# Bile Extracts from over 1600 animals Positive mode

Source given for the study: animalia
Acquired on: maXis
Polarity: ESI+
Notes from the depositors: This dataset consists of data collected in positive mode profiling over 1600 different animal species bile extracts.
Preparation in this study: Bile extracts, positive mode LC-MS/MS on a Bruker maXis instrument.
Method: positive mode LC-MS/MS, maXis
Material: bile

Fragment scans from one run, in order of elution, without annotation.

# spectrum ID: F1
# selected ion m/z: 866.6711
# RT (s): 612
158.966: 5
216.917: 4
226.952: 2
253.140: 1
500.305: 2
676.575: 2
733.582: 4
742.573: 2
806.617: 2
863.552: 2
863.626: 1
864.579: 2
864.684: 3
866.674: 100
//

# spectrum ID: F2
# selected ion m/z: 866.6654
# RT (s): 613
132.104: 1
158.963: 2
216.924: 2
226.954: 2
339.183: 1
597.488: 1
704.638: 1
727.487: 2
727.590: 1
733.538: 2
733.584: 2
863.624: 2
864.670: 1
866.669: 100
//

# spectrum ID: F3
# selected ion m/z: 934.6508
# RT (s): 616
158.953: 4
216.923: 7
226.954: 13
653.466: 5
866.389: 4
866.575: 18
866.671: 100
867.537: 8
867.672: 67
868.682: 24
869.696: 6
888.601: 4
888.663: 5
930.793: 4
//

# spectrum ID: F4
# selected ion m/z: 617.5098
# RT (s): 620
147.120: 8
149.131: 5
210.110: 19
219.063: 15
221.081: 16
233.039: 11
233.074: 29
234.069: 8
235.078: 8
350.260: 5
475.994: 6
615.439: 21
615.547: 7
617.510: 100
//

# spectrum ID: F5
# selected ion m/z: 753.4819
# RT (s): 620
158.960: 5
233.040: 2
233.080: 7
615.432: 4
617.416: 11
617.510: 100
618.341: 4
618.509: 40
619.520: 9
620.506: 3
750.564: 4
751.542: 4
751.584: 6
//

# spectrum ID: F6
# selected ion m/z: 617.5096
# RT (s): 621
175.146: 16
187.140: 15
210.118: 46
233.071: 100
234.078: 18
235.098: 19
247.066: 14
249.104: 27
270.233: 16
331.946: 16
550.475: 14
615.359: 19
615.423: 24
615.546: 26
//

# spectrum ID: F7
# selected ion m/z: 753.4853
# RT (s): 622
132.992: 5
158.965: 12
615.497: 4
617.355: 4
617.406: 18
617.509: 100
618.381: 4
618.433: 5
618.521: 41
619.524: 8
749.601: 4
750.588: 6
751.513: 4
751.591: 10
//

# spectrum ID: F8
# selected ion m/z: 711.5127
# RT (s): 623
327.224: 4
643.355: 3
643.526: 100
644.528: 44
645.534: 11
709.565: 2
//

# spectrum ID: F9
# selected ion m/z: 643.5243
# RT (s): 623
218.150: 5
233.067: 7
328.222: 6
410.797: 5
601.478: 6
641.405: 9
641.512: 11
643.526: 100
//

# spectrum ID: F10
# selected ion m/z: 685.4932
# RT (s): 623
317.168: 6
341.208: 7
343.220: 10
355.070: 8
359.025: 11
430.081: 7
617.512: 100
618.417: 7
618.508: 40
619.502: 10
682.538: 12
683.510: 6
683.560: 9
683.604: 10
//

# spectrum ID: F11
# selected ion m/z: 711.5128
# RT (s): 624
327.217: 3
643.343: 3
643.527: 100
644.529: 39
645.530: 11
709.583: 2
//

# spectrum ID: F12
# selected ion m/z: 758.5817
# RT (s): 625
690.367: 3
690.406: 2
690.596: 100
691.600: 48
692.602: 14
712.578: 3
//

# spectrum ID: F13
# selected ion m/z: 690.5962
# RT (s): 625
233.075: 2
267.116: 5
268.131: 3
327.225: 3
394.281: 2
405.295: 2
619.479: 3
619.521: 5
622.482: 2
687.454: 2
687.568: 3
688.532: 5
688.586: 7
690.598: 100
//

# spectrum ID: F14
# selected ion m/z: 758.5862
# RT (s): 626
690.597: 100
691.492: 4
691.598: 37
692.608: 13
712.580: 4
758.576: 3
//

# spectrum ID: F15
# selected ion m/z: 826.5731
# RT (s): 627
434.368: 3
690.465: 8
690.598: 100
691.469: 3
691.596: 46
692.606: 11
759.594: 4
761.587: 4
763.577: 3
822.593: 4
822.632: 4
823.630: 5
824.637: 3
824.656: 4
//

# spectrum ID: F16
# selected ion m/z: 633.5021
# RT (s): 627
108.082: 6
209.105: 6
211.092: 23
365.252: 10
421.323: 8
433.308: 7
434.322: 7
489.352: 14
489.388: 10
630.585: 8
631.465: 6
631.515: 16
631.572: 7
633.500: 100
//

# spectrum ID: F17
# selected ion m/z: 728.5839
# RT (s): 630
317.211: 9
592.443: 6
660.593: 100
661.462: 6
661.522: 9
661.588: 42
662.589: 11
685.435: 12
686.336: 6
686.444: 6
725.580: 12
726.560: 6
726.615: 7
728.581: 8
//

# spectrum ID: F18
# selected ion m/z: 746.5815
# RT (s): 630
319.231: 5
335.220: 10
353.228: 12
678.483: 12
678.599: 100
679.490: 5
679.535: 6
679.604: 43
680.603: 15
690.602: 5
700.533: 6
743.548: 5
743.605: 7
744.573: 8
//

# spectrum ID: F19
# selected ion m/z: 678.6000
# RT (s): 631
141.129: 4
238.185: 4
252.265: 4
281.144: 4
298.255: 4
329.227: 4
341.210: 4
342.211: 4
438.374: 4
609.474: 4
675.495: 8
675.543: 6
676.585: 16
678.593: 100
//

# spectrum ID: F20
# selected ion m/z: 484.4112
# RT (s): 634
174.100: 1
189.078: 1
218.117: 33
218.989: 1
219.089: 2
219.121: 7
220.127: 3
316.300: 1
353.210: 1
357.233: 1
378.267: 1
482.440: 1
482.477: 1
484.414: 100
//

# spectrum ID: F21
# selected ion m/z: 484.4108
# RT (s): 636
218.049: 1
218.116: 30
219.123: 7
220.120: 2
482.463: 1
484.411: 100
//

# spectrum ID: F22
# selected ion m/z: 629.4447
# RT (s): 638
147.119: 7
149.128: 7
161.134: 7
175.145: 7
207.096: 8
210.067: 4
210.111: 32
215.177: 8
233.075: 100
234.073: 11
243.206: 5
247.086: 8
249.113: 7
629.443: 16
//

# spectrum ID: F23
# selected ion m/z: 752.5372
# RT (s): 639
616.561: 63
617.563: 21
618.575: 5
693.342: 5
709.380: 100
710.272: 8
710.385: 58
711.383: 55
712.383: 29
713.387: 5
749.597: 7
750.396: 5
750.554: 4
750.604: 4
//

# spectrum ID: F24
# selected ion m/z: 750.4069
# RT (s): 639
317.207: 8
319.222: 2
616.561: 18
617.555: 5
693.362: 2
709.181: 3
709.378: 100
710.226: 3
710.382: 45
711.379: 49
712.385: 19
713.391: 3
747.581: 3
748.591: 5
//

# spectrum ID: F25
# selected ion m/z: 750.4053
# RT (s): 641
317.210: 9
318.213: 3
616.556: 10
617.560: 4
693.342: 3
709.212: 4
709.378: 100
710.382: 49
711.248: 5
711.378: 53
712.381: 20
747.592: 7
748.600: 6
750.403: 3
//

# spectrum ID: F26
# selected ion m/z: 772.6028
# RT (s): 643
158.967: 2
226.920: 3
226.952: 11
339.180: 3
703.529: 2
704.473: 11
704.612: 100
705.535: 8
705.616: 46
706.625: 14
707.596: 3
726.578: 4
726.613: 4
727.592: 2
//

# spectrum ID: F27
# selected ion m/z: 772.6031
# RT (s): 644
226.953: 5
339.186: 4
429.332: 3
704.400: 3
704.612: 100
705.419: 2
705.615: 46
706.625: 11
726.595: 4
772.601: 3
//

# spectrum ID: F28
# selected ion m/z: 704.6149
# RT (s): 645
100.072: 2
159.126: 3
226.952: 21
239.130: 3
281.130: 27
282.132: 3
311.148: 3
436.358: 3
437.327: 3
569.500: 3
701.556: 8
701.618: 4
702.575: 9
704.614: 100
//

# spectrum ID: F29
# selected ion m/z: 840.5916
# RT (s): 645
158.963: 3
161.021: 2
226.953: 7
339.186: 3
704.458: 5
704.613: 100
705.620: 46
706.504: 2
706.624: 16
707.568: 4
771.589: 2
775.541: 3
837.646: 5
838.599: 3
//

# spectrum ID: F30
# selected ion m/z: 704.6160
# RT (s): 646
158.958: 5
226.948: 7
279.126: 2
281.084: 2
281.137: 15
282.129: 2
311.145: 2
437.359: 2
438.369: 3
701.518: 4
701.589: 2
702.536: 2
702.609: 10
704.619: 100
//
